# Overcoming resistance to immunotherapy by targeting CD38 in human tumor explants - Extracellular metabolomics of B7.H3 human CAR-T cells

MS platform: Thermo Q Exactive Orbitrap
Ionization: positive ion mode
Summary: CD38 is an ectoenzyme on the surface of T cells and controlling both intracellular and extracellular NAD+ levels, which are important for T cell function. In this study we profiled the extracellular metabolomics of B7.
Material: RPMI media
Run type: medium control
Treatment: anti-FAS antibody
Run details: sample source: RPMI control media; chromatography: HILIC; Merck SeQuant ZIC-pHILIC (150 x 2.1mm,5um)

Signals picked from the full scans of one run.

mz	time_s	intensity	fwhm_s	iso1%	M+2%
190.119	615	3.1e5	13	-	-
188.053	616	2.1e6	17	8	-
298.101	616	2.0e6	10	11	-
383.085	616	9.6e5	9	-	-
314.075	616	7.1e5	9	-	-
190.082	616	5.7e5	12	-	-
199.072	616	3.4e5	23	-	-
270.045	617	3.1e6	20	-	-
263.135	617	2.5e6	12	11	-
361.102	617	8.4e5	13	-	-
192.068	617	7.6e5	17	-	-
339.121	617	6.1e5	17	-	-
279.155	618	5.6e5	23	-	-
263.087	618	4.9e5	18	-	-
348.022	618	4.9e5	21	-	-
166.065	620	2.1e6	9	-	-
248.124	620	1.5e6	22	-	-
302.098	620	1.3e6	16	-	-
167.068	620	1.1e6	20	-	-
175.083	620	1.0e6	13	-	-
244.048	620	7.0e5	18	-	-
294.130	620	6.0e5	23	-	-
247.129	620	4.9e5	10	-	-
166.013	620	4.4e5	15	-	-
855.751	620	3.6e5	8	-	-
166.064	621	1.9e6	20	-	-
262.038	621	1.6e6	13	10	-
320.109	621	1.1e6	14	-	-
332.109	621	9.8e5	14	-	-
320.035	621	6.4e5	14	-	-
166.128	621	6.2e5	16	-	-
305.146	621	5.6e5	18	-	-
166.083	621	3.7e5	16	-	-
132.077	622	3.1e6	5	-	-
364.122	622	3.0e6	7	15	-
342.140	622	2.9e6	10	-	-
166.077	622	1.7e6	16	-	-
360.150	624	1.5e6	21	15	-
316.125	624	4.8e5	14	-	-
239.139	625	1.7e6	96	-	-
255.009	625	6.7e5	12	-	-
194.118	625	6.2e5	138	-	-
174.998	625	4.4e5	14	-	-
298.053	626	3.3e6	15	8	9
191.066	626	1.5e6	13	-	-
190.108	626	1.2e6	73	-	-
144.982	626	9.3e5	115	-	-
303.082	626	9.1e5	10	-	-
76.076	626	8.2e5	23	-	-
289.151	626	6.5e5	13	-	-
170.056	626	5.0e5	10	-	-
188.067	626	4.6e5	10	-	-
309.166	626	3.7e5	17	-	-
168.138	628	5.7e5	134	-	-
236.077	628	5.4e5	9	-	-
258.061	628	5.0e5	13	-	-
254.087	628	4.9e5	8	-	-
146.981	628	4.8e5	94	-	-
212.056	628	4.8e5	14	-	-
119.090	628	3.3e5	129	-	-
173.137	628	3.1e5	69	-	-
257.077	629	3.6e5	13	-	-
303.130	629	3.6e5	13	-	-
275.087	630	2.0e6	16	14	-
317.146	630	1.6e6	13	11	-
338.119	630	1.4e6	22	-	-
210.061	630	9.9e5	16	-	-
228.196	630	8.7e5	148	17	-
318.130	630	4.7e5	17	-	-
228.062	630	4.6e5	12	-	-
307.161	630	4.5e5	18	-	-
127.050	630	3.9e5	27	-	-
292.114	630	3.2e5	16	-	-
155.082	631	1.9e6	18	-	-
231.098	631	1.7e6	18	12	-
215.114	631	1.6e6	13	9	-
284.995	631	1.3e6	10	-	-
301.151	631	3.3e5	13	-	-
912.863	631	3.3e5	12	-	-
278.987	632	3.0e6	9	6	15
282.145	632	3.8e5	12	-	-
371.058	632	3.3e5	7	-	-
319.008	632	3.3e5	7	-	-
525.020	633	5.7e5	8	-	-
172.108	633	4.6e5	18	-	-
166.098	633	3.6e5	99	-	-
74.006	633	3.2e5	8	-	-
235.093	634	2.8e6	10	12	-
151.984	634	2.4e6	9	-	-
309.129	634	1.9e6	12	16	-
120.011	634	1.8e6	10	-	-
481.055	634	1.0e6	8	-	-
232.140	634	8.1e5	9	-	-
245.023	634	6.2e5	10	-	-
153.999	634	6.2e5	9	-	-
177.999	634	4.6e5	14	-	-
327.140	634	3.6e5	18	-	-
271.027	634	3.6e5	9	-	-
152.991	634	3.1e5	8	-	-
74.024	636	1.1e6	8	-	-
285.021	636	1.0e6	9	-	-
195.026	636	8.5e5	10	-	-
251.041	636	6.6e5	12	-	-
224.004	636	4.3e5	8	-	-
248.042	636	4.0e5	9	-	-
304.027	636	3.8e5	8	-	-
172.116	636	3.6e5	72	-	-
122.027	637	1.4e6	28	-	-
318.202	637	1.1e6	9	19	-
319.161	637	1.0e6	12	-	-
257.125	637	4.7e5	10	-	-
196.010	637	3.6e5	10	-	-
296.098	638	2.7e6	13	11	-
278.087	638	2.7e6	14	10	-
293.098	638	2.6e6	9	14	-
351.104	638	6.9e5	8	-	-
164.056	638	5.1e5	8	-	-
206.066	638	3.2e5	13	-	-
192.050	639	9.2e5	20	-	-
262.103	639	8.8e5	12	-	-
331.125	639	5.7e5	9	-	-
203.007	639	5.2e5	23	-	-
656.885	640	9.3e5	7	16	18
207.061	640	6.5e5	22	-	-
678.866	640	3.5e5	6	-	-
276.155	641	5.2e5	14	-	-
414.885	643	8.4e5	12	14	-
112.039	643	6.2e5	14	-	-
201.051	643	5.2e5	10	17	-
357.934	643	4.8e5	12	-	-
350.119	643	4.8e5	13	-	-
218.066	643	3.1e5	22	-	-
336.894	644	2.3e6	14	6	-
400.901	644	1.3e6	12	-	-
98.984	644	1.2e6	9	-	-
433.888	644	1.0e6	12	-	-
256.928	644	9.5e5	12	-	-
140.011	644	4.4e5	10	-	-
556.794	644	3.2e5	14	-	-
399.905	646	3.4e5	10	-	-
174.040	648	5.5e5	19	-	-
438.843	650	2.0e6	15	5	-
143.045	650	1.3e6	12	-	-
176.962	650	6.4e5	25	-	-
145.061	650	5.2e5	9	-	-
148.043	650	4.9e5	24	-	-
620.800	650	3.7e5	13	-	-
540.835	651	5.0e5	16	-	-
460.825	651	4.1e5	15	-	-
313.052	651	3.6e5	13	-	-
280.066	652	1.2e6	10	9	-
302.146	652	3.3e5	14	-	-
223.075	653	1.0e6	10	-	-
244.045	653	9.2e5	13	-	-
423.104	653	5.2e5	13	29	-
365.083	654	2.8e6	10	14	-
339.103	654	2.3e6	13	12	-
198.097	654	4.9e5	10	-	-
358.876	654	4.2e5	19	-	-
495.220	654	4.1e5	10	31	-
203.053	655	7.6e5	9	-	-
194.085	655	6.6e5	30	-	-
142.948	655	6.3e5	24	-	-
337.088	655	5.8e5	49	-	-
303.082	655	4.8e5	15	-	-
248.113	655	4.5e5	13	23	-
279.082	656	1.2e6	9	-	-
263.124	656	8.0e5	15	-	-
202.180	656	5.2e5	141	-	-
247.093	656	5.0e5	15	-	-
319.077	656	4.9e5	10	-	-
369.054	656	4.4e5	10	-	-
233.113	656	3.9e5	10	-	-
230.114	656	3.7e5	23	-	-
300.082	658	3.3e5	8	-	-
288.083	659	7.3e5	8	-	-
295.150	659	4.2e5	14	-	-
380.858	659	3.4e5	16	-	-
471.219	660	2.1e6	15	25	-
340.087	660	2.1e6	9	-	-
318.093	660	1.6e6	9	10	-
353.119	660	1.2e6	10	12	-
245.077	660	9.6e5	9	-	-
261.072	660	9.2e5	16	-	-
525.222	660	8.7e5	9	-	-
855.750	660	4.3e5	9	-	-
293.145	660	4.1e5	12	-	-
346.088	660	3.3e5	17	-	-
958.904	660	3.1e5	17	98	-
521.112	661	9.6e5	12	16	-
133.105	661	6.6e5	55	-	-
301.150	661	5.9e5	18	-	-
257.124	661	5.1e5	16	-	-
187.225	661	4.8e5	118	-	-
265.112	661	4.7e5	21	-	-
309.129	662	1.6e6	6	-	-
337.004	662	9.6e5	12	84	-
110.071	662	8.6e5	53	-	-
337.138	662	7.9e5	14	-	-
309.109	662	5.9e5	14	-	-
